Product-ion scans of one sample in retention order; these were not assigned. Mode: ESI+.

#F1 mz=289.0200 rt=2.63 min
peak_list = {112.9996: 2, 127.0156: 4, 163.0155: 3, 165.0312: 6, 177.0314: 10, 186.9123: 1, 188.9713: 2, 195.0418: 2, 206.9803: 1, 256.9982: 1, 257.1121: 1, 257.1346: 1, 259.0132: 2, 289.0238: 100}

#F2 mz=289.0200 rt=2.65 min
peak_list = {79.0492: 5, 81.0474: 9, 83.1000: 38, 99.0074: 4, 105.1206: 4, 106.1055: 12, 113.0501: 31, 114.0226: 3, 121.9330: 3, 127.1111: 4, 147.0870: 19, 159.1490: 13, 165.9786: 31, 166.9966: 7, 177.0905: 32, 187.1542: 3, 189.0322: 6, 195.1869: 13, 198.0415: 10, 203.0019: 4, 206.9287: 34, 215.0037: 11, 225.1658: 12, 229.2492: 32, 230.2069: 20, 239.1705: 3, 248.0362: 12, 253.3047: 6, 257.1928: 100, 259.1085: 7, 261.1989: 8, 270.7640: 59, 272.3189: 20, 272.9313: 5, 275.0559: 19}

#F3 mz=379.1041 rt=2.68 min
peak_list = {149.0294: 4, 230.0583: 6, 239.0617: 5, 291.0623: 3, 297.0003: 12, 319.2596: 4, 320.9334: 100, 334.9702: 7, 347.2201: 4, 361.1936: 15, 370.7533: 6}

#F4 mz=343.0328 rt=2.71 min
peak_list = {122.9614: 17, 137.0059: 17, 138.0521: 5, 139.0036: 10, 154.0411: 6, 165.1213: 9, 169.1154: 10, 171.1204: 12, 181.1684: 14, 183.1278: 24, 195.1060: 17, 197.0726: 27, 211.1311: 40, 212.9238: 23, 221.1386: 7, 227.0827: 10, 229.1528: 6, 231.0449: 9, 243.0880: 8, 253.1643: 12, 255.1302: 100, 261.0433: 83, 267.2850: 11, 268.1728: 40, 269.2137: 60, 271.0454: 7, 272.1944: 10, 279.1374: 12, 281.2883: 6, 283.3483: 5, 285.2901: 20, 299.3016: 11, 311.1590: 28, 325.3421: 53, 326.3782: 8, 329.1633: 8}

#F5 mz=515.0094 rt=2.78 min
peak_list = {104.9923: 31, 186.9957: 100, 268.9988: 49}

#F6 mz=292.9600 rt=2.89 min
peak_list = {128.9536: 100, 186.9123: 8, 233.1152: 4, 234.9186: 6}

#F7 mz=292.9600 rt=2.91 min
peak_list = {100.9973: 46, 113.0748: 5, 123.0374: 12, 128.9859: 48, 133.8422: 6, 141.0093: 12, 147.0494: 13, 149.0451: 6, 149.8260: 4, 155.1122: 4, 164.1254: 5, 166.0760: 8, 173.0697: 4, 177.0958: 4, 181.1500: 6, 187.1344: 4, 191.0521: 30, 195.1402: 4, 204.9455: 5, 209.1021: 7, 210.9702: 9, 217.0254: 6, 219.0172: 4, 220.0074: 4, 223.0115: 4, 232.0047: 4, 233.1553: 15, 235.1828: 14, 237.1765: 8, 250.2272: 6, 251.0968: 14, 252.1546: 4, 261.1106: 12, 273.0736: 4, 275.1945: 100, 276.1454: 9}

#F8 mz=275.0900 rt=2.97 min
peak_list = {125.0574: 100, 128.9535: 35, 143.0681: 10, 173.0244: 28, 234.9170: 5, 275.0900: 14}

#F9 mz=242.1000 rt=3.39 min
peak_list = {106.0644: 100, 201.0689: 82}

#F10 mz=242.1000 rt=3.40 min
peak_list = {80.9247: 4, 126.0443: 6, 135.8667: 10, 140.1793: 9, 164.0981: 4, 165.0298: 4, 177.1742: 4, 181.0712: 14, 182.0686: 22, 184.1246: 22, 185.9372: 6, 187.1477: 4, 193.2302: 6, 194.7699: 7, 196.1493: 5, 199.0242: 11, 200.1742: 24, 200.9756: 4, 204.0327: 4, 206.1880: 5, 211.2219: 11, 214.2582: 14, 224.1700: 100, 225.1704: 35, 227.0353: 8}

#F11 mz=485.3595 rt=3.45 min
peak_list = {101.9945: 8, 184.1165: 100, 302.2306: 49, 345.2356: 4, 385.2112: 35, 424.2935: 4}

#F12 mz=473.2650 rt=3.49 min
peak_list = {133.1152: 7, 179.1887: 7, 197.1599: 6, 223.2088: 7, 315.1445: 5, 323.8095: 7, 325.2709: 13, 339.1943: 8, 341.2377: 9, 357.1803: 7, 371.4403: 10, 372.9641: 13, 375.2273: 12, 385.3149: 15, 388.1807: 21, 397.3577: 5, 398.4770: 11, 409.4443: 17, 410.3372: 5, 413.0409: 17, 413.8679: 11, 414.6933: 17, 415.4013: 47, 417.2250: 22, 427.2784: 17, 429.3162: 16, 430.0480: 13, 431.0314: 6, 437.2440: 13, 440.2725: 5, 441.1785: 31, 453.0243: 8, 455.2354: 100, 456.4313: 30, 464.0533: 15, 465.0847: 23}

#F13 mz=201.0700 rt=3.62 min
peak_list = {114.0246: 14, 142.1886: 7, 155.0066: 16, 158.9964: 32, 183.0695: 100, 184.0894: 10}

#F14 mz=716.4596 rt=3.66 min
peak_list = {158.0064: 7, 500.2349: 8, 522.2461: 30, 540.2331: 28, 558.2573: 100, 658.3361: 11, 698.2847: 11}

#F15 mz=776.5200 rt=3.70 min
peak_list = {558.3410: 10, 559.3166: 26, 560.3229: 43, 686.3517: 6, 716.5700: 6, 717.5712: 27, 718.3842: 100}

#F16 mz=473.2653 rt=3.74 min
peak_list = {106.9315: 9, 123.1153: 16, 255.1512: 22, 267.1489: 11, 283.1540: 14, 312.3425: 9, 325.3022: 14, 327.0433: 8, 345.1799: 7, 351.1545: 14, 352.8805: 7, 355.3981: 8, 357.2359: 11, 364.4089: 10, 373.3544: 17, 374.9226: 12, 385.1916: 30, 388.1067: 12, 395.0460: 9, 397.1153: 11, 401.2751: 13, 409.9142: 13, 412.2560: 12, 413.0706: 17, 415.1692: 58, 417.2242: 9, 436.3107: 22, 437.2542: 46, 438.6818: 7, 441.1864: 17, 443.0203: 23, 454.3143: 19, 455.3174: 100, 456.3611: 10, 464.7715: 11, 473.2689: 10}

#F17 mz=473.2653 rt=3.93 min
peak_list = {122.9904: 24, 175.1042: 18, 192.9435: 9, 199.0485: 13, 223.0974: 16, 267.0933: 11, 280.0340: 15, 285.1853: 11, 287.1796: 10, 299.2051: 11, 325.0950: 13, 341.2915: 11, 343.2460: 34, 349.1793: 14, 361.3334: 15, 368.3813: 10, 369.2520: 10, 371.3031: 24, 372.1773: 10, 387.0148: 14, 401.2525: 10, 405.4369: 9, 413.2330: 37, 415.2466: 100, 417.2685: 14, 419.4673: 26, 427.3877: 12, 428.8767: 23, 437.1811: 45, 440.0536: 16, 441.2039: 24, 442.9301: 12, 454.5128: 33, 455.3101: 54, 456.2260: 11, 466.5199: 9}

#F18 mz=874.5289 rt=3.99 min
peak_list = {241.1129: 4, 258.0368: 20, 276.1459: 5, 582.1905: 8, 622.2647: 15, 640.3425: 9, 657.0101: 4, 658.2671: 75, 758.4578: 4, 816.3506: 100}

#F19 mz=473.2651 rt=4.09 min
peak_list = {175.9026: 8, 198.9253: 4, 210.0598: 17, 296.0947: 9, 303.1961: 5, 317.2726: 10, 354.0566: 8, 357.0934: 6, 367.2603: 10, 369.0355: 12, 374.1951: 14, 380.1346: 11, 388.0741: 3, 406.8599: 8, 408.6813: 28, 411.1822: 6, 412.9714: 16, 413.9623: 14, 415.1512: 19, 416.7213: 7, 437.2950: 39, 438.3470: 5, 447.0390: 7, 451.2747: 5, 452.9018: 3, 454.8177: 17, 455.4221: 100}

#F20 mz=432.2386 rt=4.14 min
peak_list = {396.2215: 25, 414.1594: 26, 415.2094: 100}

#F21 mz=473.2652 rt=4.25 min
peak_list = {113.0010: 20, 181.0817: 18, 183.9679: 28, 195.0415: 21, 212.0363: 22, 237.0586: 21, 273.1899: 28, 277.0655: 24, 278.9651: 21, 313.1680: 20, 328.1760: 43, 329.2405: 19, 330.1161: 25, 356.9884: 19, 365.0806: 17, 371.1657: 21, 372.2832: 38, 374.0938: 19, 375.2338: 19, 376.0743: 22, 385.3170: 56, 388.3889: 31, 395.1891: 64, 400.9183: 19, 409.9705: 36, 413.0638: 79, 414.2491: 60, 415.1703: 36, 417.2920: 18, 429.0657: 25, 430.3127: 22, 437.2126: 100, 438.3354: 24, 441.1080: 23, 455.1400: 88, 456.1828: 69}

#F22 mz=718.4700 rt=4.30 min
peak_list = {158.0494: 7, 558.4009: 20, 559.3824: 57, 560.3284: 100}

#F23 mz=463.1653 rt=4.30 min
peak_list = {275.0087: 20, 351.0401: 32, 407.1025: 100, 463.1652: 27}

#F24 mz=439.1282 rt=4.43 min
peak_list = {195.0029: 63, 283.0897: 8, 313.1265: 100, 313.8121: 3, 383.0504: 34}

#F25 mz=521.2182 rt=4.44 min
peak_list = {177.0097: 4, 216.0466: 7, 233.2953: 3, 260.1871: 6, 264.2298: 12, 270.9951: 5, 280.2469: 3, 282.2549: 3, 287.1533: 5, 298.9886: 4, 333.0760: 4, 357.2115: 4, 365.2153: 7, 391.8310: 83, 392.7772: 6, 414.3073: 26, 422.9214: 3, 459.0641: 3, 461.0565: 16, 462.9861: 4, 471.2416: 3, 485.4141: 10, 489.0756: 3, 502.4038: 71, 503.3241: 100, 504.2541: 37}

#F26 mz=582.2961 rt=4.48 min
peak_list = {195.0420: 42, 313.1206: 4, 369.1830: 12, 439.1286: 79, 495.1914: 100}

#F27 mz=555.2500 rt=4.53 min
peak_list = {384.8757: 5, 473.1012: 3, 495.1745: 44, 496.2109: 100, 497.1937: 75, 537.2844: 3}

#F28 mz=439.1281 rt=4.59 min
peak_list = {165.0315: 6, 195.0016: 100, 259.1843: 3, 283.0920: 6, 313.1146: 78, 383.0329: 47}

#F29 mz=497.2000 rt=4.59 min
peak_list = {127.0156: 9, 165.0314: 8, 166.0346: 3, 179.0473: 9, 181.0262: 24, 182.0295: 8, 183.0300: 5, 195.0420: 72, 196.0455: 35, 197.0465: 23, 209.0574: 4, 227.0475: 3, 245.0944: 4, 246.0978: 3, 283.1087: 8, 284.1125: 10, 285.1157: 6, 313.1200: 17, 314.1238: 32, 315.1257: 18, 369.1823: 18, 370.1865: 56, 371.1885: 46, 384.0700: 4, 385.0721: 5, 439.1285: 16, 440.1320: 86, 441.1342: 100, 497.1969: 84}

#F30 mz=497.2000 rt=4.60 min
peak_list = {194.9801: 3, 370.1364: 8, 371.1168: 3, 439.1036: 23, 440.0951: 100, 441.0456: 59}

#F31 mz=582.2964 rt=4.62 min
peak_list = {195.0419: 25, 313.1205: 6, 369.1825: 17, 439.1285: 66, 495.1913: 100}

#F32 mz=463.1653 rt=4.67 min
peak_list = {274.9432: 11, 351.0842: 7, 406.2133: 3, 407.0301: 100, 445.2981: 3}

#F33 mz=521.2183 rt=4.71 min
peak_list = {137.0835: 3, 207.2395: 3, 251.2605: 3, 256.2838: 4, 263.1690: 3, 265.3158: 7, 289.8720: 4, 317.3759: 3, 331.1913: 6, 347.2409: 4, 357.1935: 20, 359.1763: 4, 369.4552: 11, 371.1206: 5, 390.9467: 4, 393.3499: 3, 423.1685: 7, 436.5084: 5, 438.9522: 10, 447.2014: 4, 451.8351: 4, 457.0900: 8, 461.0809: 31, 463.1900: 9, 465.0727: 9, 473.4425: 3, 477.1227: 5, 485.2695: 10, 489.5496: 3, 502.5119: 100, 503.3753: 69, 504.2411: 51, 512.7565: 8}

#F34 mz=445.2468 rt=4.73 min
peak_list = {139.0081: 7, 197.0775: 5, 209.0670: 6, 211.0985: 5, 231.1036: 6, 249.1202: 6, 253.2095: 9, 267.0413: 6, 271.1389: 18, 285.0099: 10, 313.3510: 5, 318.0653: 5, 319.1754: 6, 333.0822: 7, 341.0796: 11, 347.2827: 6, 357.0790: 8, 358.7687: 13, 359.9824: 9, 362.8564: 14, 369.2162: 5, 382.0385: 20, 385.0205: 23, 385.8698: 7, 387.1253: 5, 389.0815: 6, 399.1560: 5, 400.9371: 21, 402.9842: 10, 409.2902: 13, 426.3655: 26, 427.2403: 90, 428.3472: 18, 429.0607: 100, 436.7472: 41, 445.2525: 8}

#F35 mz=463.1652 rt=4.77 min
peak_list = {188.9660: 6, 245.0317: 3, 253.0840: 5, 274.9157: 32, 351.0395: 14, 407.0176: 100, 444.2027: 5, 445.2534: 5}

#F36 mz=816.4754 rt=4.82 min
peak_list = {240.0597: 19, 241.0522: 51, 258.0382: 75, 276.1798: 5, 384.1414: 6, 415.4689: 6, 416.1666: 100, 600.2226: 7, 640.3719: 19, 658.2505: 49, 740.4567: 6, 758.3639: 6, 784.3470: 19, 798.4298: 6}

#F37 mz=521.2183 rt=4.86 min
peak_list = {123.0139: 4, 247.2807: 3, 262.2719: 4, 264.2883: 14, 265.2689: 6, 280.3319: 5, 323.2789: 5, 345.1092: 3, 347.2596: 5, 359.2864: 7, 363.3292: 3, 401.2656: 6, 408.8779: 10, 415.3004: 6, 420.9153: 7, 423.1292: 6, 435.8384: 7, 436.9677: 6, 443.3696: 4, 447.0946: 3, 448.2979: 4, 458.9623: 12, 460.7088: 13, 461.5156: 9, 463.1634: 13, 476.8108: 5, 478.9928: 4, 485.5392: 10, 488.3895: 4, 489.4399: 8, 501.7252: 4, 502.5261: 100, 503.4313: 85, 504.2730: 64, 511.9672: 5, 512.7620: 12}

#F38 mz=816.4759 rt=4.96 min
peak_list = {240.0381: 22, 241.0009: 47, 258.0338: 68, 276.0253: 3, 366.1745: 4, 384.1252: 6, 416.1027: 100, 582.2805: 4, 600.2462: 8, 640.2505: 21, 658.2575: 44, 740.3873: 6, 784.2820: 16, 798.4096: 3}

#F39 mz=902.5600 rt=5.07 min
peak_list = {241.1318: 11, 301.0952: 9, 325.3138: 13, 408.4407: 15, 443.2793: 12, 455.1854: 12, 492.2352: 13, 494.1808: 21, 502.7422: 22, 547.4426: 12, 557.5689: 21, 573.8640: 12, 590.2694: 34, 602.4465: 11, 714.7053: 12, 756.3594: 17, 765.8828: 16, 770.2990: 23, 777.3922: 10, 778.5439: 13, 781.8886: 33, 782.5641: 13, 799.8618: 11, 805.2183: 26, 817.1228: 41, 817.9755: 42, 840.2955: 30, 842.2910: 12, 842.9616: 43, 844.8618: 21, 858.6800: 100, 867.0535: 20, 867.9758: 39, 876.0316: 19, 884.3421: 18, 885.2823: 28}

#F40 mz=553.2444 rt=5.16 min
peak_list = {311.2656: 4, 493.0294: 18, 495.1183: 100, 507.3606: 4, 511.0366: 4, 534.6970: 6, 535.4260: 12, 536.4232: 4, 543.0184: 3, 544.1548: 9}

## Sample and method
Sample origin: Homo sapiens
MS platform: LTQ Velos ETD
Sample: material: blood plasma; method: LC-MS/MS lipidomics, positive mode; clinical group: undiagnosed disease network participant (proband or relative)
Study: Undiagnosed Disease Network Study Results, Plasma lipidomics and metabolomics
